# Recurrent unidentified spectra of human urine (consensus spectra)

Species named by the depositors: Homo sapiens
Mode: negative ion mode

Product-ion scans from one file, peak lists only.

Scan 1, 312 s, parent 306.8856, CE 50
90.9703:4,
96.9592:7,
104.9271:4,
106.9428:6,
110.9531:9,
111.0079:7,
126.9480:6,
128.9635:10,
144.9447:7,
151.8864:30,
152.9170:4,
168.8891:21,
169.8970:4,
182.9379:27,
185.8919:4,
186.8553:4,
190.9100:100,
244.8576:6

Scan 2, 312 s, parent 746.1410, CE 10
96.9589:100,
216.9081:2,
476.0711:18,
648.1714:14,
649.1768:2,
746.1386:53

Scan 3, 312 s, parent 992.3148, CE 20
79.9548:1,
96.9579:100,
216.9070:1

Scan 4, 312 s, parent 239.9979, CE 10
160.0403:5,
239.9974:100

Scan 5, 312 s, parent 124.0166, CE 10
123.0088:1,
124.0165:100,
124.0397:1

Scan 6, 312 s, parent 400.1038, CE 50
78.9581:7,
79.9563:2,
96.9591:100,
171.0054:1,
258.8297:4,
274.8247:18,
320.7758:3

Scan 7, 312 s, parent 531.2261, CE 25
96.0090:13,
120.0124:7,
130.0872:7,
182.0935:15,
210.0772:14,
216.0813:16,
227.1038:18,
244.1304:2,
279.1101:76,
303.1134:7,
313.0978:10,
393.1782:7,
400.1301:6,
410.2048:100,
427.1663:2,
444.1925:30,
514.1982:2,
531.2246:29

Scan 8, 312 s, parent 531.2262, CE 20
96.0089:3,
120.0123:2,
130.0872:2,
182.0934:3,
210.0772:4,
216.0813:4,
227.1039:5,
246.9920:1,
279.1101:32,
303.1135:5,
313.0979:5,
393.1783:4,
400.1299:8,
410.2048:97,
427.1658:1,
444.1925:36,
514.1981:4,
531.2245:100

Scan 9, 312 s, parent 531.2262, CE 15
279.1102:3,
299.0347:1,
400.1299:2,
410.2048:20,
444.1926:9,
514.1982:1,
531.2246:100

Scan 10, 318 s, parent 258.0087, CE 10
178.0509:3,
258.0080:100

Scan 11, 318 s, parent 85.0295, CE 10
57.0342:1,
85.0293:100

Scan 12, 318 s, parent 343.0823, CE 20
96.9593:100,
168.0295:2,
222.9913:3,
243.8440:2,
244.8427:3,
245.8420:9,
262.8309:2

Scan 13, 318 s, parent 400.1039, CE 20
96.9592:100,
171.0055:4,
301.9422:2,
320.7761:17

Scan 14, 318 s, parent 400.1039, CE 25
96.9592:100,
171.0056:6,
301.9421:1,
320.7761:21

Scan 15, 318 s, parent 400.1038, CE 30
78.9580:2,
96.9591:100,
171.0055:6,
274.8246:2,
320.7761:19

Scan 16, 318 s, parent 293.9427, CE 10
247.9601:1,
293.9418:100

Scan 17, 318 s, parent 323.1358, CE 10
113.0243:1,
174.9560:1,
204.0701:1,
212.0023:2,
279.8949:1,
323.1349:100

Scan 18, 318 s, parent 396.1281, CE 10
175.0242:1,
277.1228:3,
309.0952:2,
350.0581:1,
396.1269:100

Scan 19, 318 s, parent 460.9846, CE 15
218.9969:100,
460.9833:16

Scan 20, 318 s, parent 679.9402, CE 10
96.9587:1,
248.8464:1,
345.8048:5,
346.8135:100,
347.8138:3,
368.7956:4,
443.7737:3,
445.7704:1

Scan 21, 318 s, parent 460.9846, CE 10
218.9969:98,
460.9832:100

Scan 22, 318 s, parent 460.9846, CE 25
113.0242:2,
139.0399:2,
218.9969:100,
240.9792:2

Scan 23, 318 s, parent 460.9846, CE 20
218.9969:100,
460.9830:2

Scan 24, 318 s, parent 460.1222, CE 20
96.9590:20,
98.9545:2,
113.0231:2,
152.0454:5,
193.0340:2,
216.9080:1,
218.9042:3,
307.0662:10,
311.1245:2,
340.7880:1,
362.8129:2,
398.8083:1,
418.1093:19,
419.1126:3,
443.1762:1,
460.1202:100

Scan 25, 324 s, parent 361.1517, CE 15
113.0243:1,
175.0246:1,
193.0354:1,
210.0770:1,
211.0806:2,
249.9809:1,
293.9709:3,
314.9272:1,
325.1238:1,
332.9377:1,
343.1352:2,
361.1506:100

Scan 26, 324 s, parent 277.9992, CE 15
149.0278:1,
194.0459:1,
250.0036:10,
252.0194:1,
277.9986:100

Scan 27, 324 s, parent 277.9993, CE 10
194.0460:1,
250.0037:1,
277.9986:100

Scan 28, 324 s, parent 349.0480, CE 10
198.0231:1,
220.0051:8,
305.0645:1,
349.0470:100

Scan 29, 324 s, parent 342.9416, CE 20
96.9593:100,
113.0237:2,
166.0503:2,
168.0296:3,
222.9913:27,
223.9947:2,
245.8424:2,
342.9411:3

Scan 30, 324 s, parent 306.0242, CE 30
60.9930:3,
88.9879:22,
121.0293:5,
138.0195:3,
144.9454:11,
148.0403:3,
149.0482:1,
150.0560:6,
170.0223:3,
172.0380:6,
190.0486:14,
194.0459:7,
216.0279:100,
217.0313:1,
219.1060:1,
234.0259:1,
250.0036:6,
288.0968:1

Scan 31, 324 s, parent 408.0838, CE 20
96.9591:100

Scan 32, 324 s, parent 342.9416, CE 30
79.9566:1,
80.9644:2,
96.9593:100,
113.0236:2,
166.0502:3,
168.0296:2,
222.9913:28,
223.9947:2,
245.8424:2

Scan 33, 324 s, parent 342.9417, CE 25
96.9593:100,
113.0237:2,
166.0503:2,
168.0296:3,
222.9913:30,
223.9948:2,
245.8423:2

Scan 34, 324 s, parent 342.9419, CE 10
96.9595:89,
113.0239:2,
168.0298:6,
175.0244:1,
222.9915:17,
223.9950:1,
245.8430:2,
342.9411:100

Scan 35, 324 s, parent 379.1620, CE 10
379.0620:1,
379.1611:100

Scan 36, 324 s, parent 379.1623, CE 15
113.0242:1,
175.0245:1,
194.0459:1,
330.0600:1,
333.9984:2,
379.1613:100

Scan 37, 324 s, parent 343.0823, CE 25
96.9593:100,
168.0296:3,
222.9914:4,
245.8421:4

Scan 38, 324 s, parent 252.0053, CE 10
100.0039:1,
150.0560:1,
194.0459:62,
216.0279:8,
235.9776:1,
252.0049:100

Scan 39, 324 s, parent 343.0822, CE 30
78.9583:1,
96.9593:100,
168.0296:2,
222.9913:5,
244.8436:2,
245.8422:5,
262.8309:1

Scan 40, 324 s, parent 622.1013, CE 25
194.0459:1,
383.0565:4,
409.0359:2,
427.0462:100

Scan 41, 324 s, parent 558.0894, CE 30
96.9590:100,
247.8378:4,
248.8458:6,
253.0453:4,
271.0565:2,
346.8132:4,
438.0490:4

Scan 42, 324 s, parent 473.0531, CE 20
194.0459:1,
256.0296:1,
277.9985:29,
383.0564:1,
427.0462:100,
428.0495:1,
473.0520:2

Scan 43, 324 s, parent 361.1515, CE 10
293.9706:1,
343.1344:1,
361.1505:100

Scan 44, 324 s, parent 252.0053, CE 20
102.9470:2,
150.0560:13,
194.0459:100,
208.9890:2,
216.0279:13,
233.9617:2,
252.0046:4

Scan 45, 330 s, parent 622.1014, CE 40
150.0560:3,
194.0459:4,
250.0036:37,
259.0039:2,
328.0506:2,
337.0510:2,
339.0663:2,
353.0460:2,
355.0618:2,
356.0455:2,
357.0772:8,
365.0458:23,
383.0564:100,
409.0357:6,
427.0462:55

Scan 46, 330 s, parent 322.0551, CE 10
232.9025:1,
250.0036:1,
322.0546:100

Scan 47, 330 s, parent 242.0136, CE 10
162.0560:3,
174.9562:1,
242.0130:100

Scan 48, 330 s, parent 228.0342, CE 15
113.0355:1,
228.0337:100

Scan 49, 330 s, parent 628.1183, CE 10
411.0812:4,
433.0632:100,
628.1162:13

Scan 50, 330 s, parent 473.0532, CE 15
255.9922:1,
256.0291:2,
277.1196:1,
277.9985:14,
427.0462:100,
428.0493:1

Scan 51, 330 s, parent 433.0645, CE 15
113.0243:1,
175.0248:1,
216.0279:29,
387.0149:1,
433.0633:100

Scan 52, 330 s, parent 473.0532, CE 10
277.1196:1,
277.9985:8,
427.0462:100,
428.0494:1,
473.0520:25

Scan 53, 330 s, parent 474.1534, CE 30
113.0242:3,
127.0510:3,
133.0292:4,
145.0617:100,
178.0508:4,
194.0458:3,
216.0275:2,
250.0032:2,
256.0286:2,
257.0317:2,
258.0075:6,
261.0881:6,
277.9985:4,
279.0019:3,
279.0986:80,
341.9907:3,
384.0592:4,
428.0491:14

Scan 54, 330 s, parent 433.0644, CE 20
216.0279:100,
389.0741:1,
413.0574:1,
433.0633:57

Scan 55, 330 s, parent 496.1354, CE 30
113.0243:2,
133.0294:2,
145.0618:26,
194.0459:5,
216.0278:1,
261.0882:2,
279.0982:25,
283.0702:26,
301.0808:100

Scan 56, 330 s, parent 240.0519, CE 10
194.0458:100,
240.0516:1

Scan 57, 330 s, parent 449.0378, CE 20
96.9590:100,
113.0233:8,
175.0238:4,
254.8555:4,
273.0043:2,
294.9735:1,
329.0872:21,
330.0906:3,
351.0387:5,
360.0697:2,
369.0935:2,
431.0936:1,
449.0366:55

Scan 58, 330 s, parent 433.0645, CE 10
216.0278:3,
387.0150:1,
433.0633:100

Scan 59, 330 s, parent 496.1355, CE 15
194.0458:1,
279.0987:12,
301.0808:100,
450.0320:2,
496.1339:30

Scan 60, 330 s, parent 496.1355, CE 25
145.0618:8,
194.0459:3,
261.0882:1,
279.0984:26,
283.0702:8,
301.0808:100
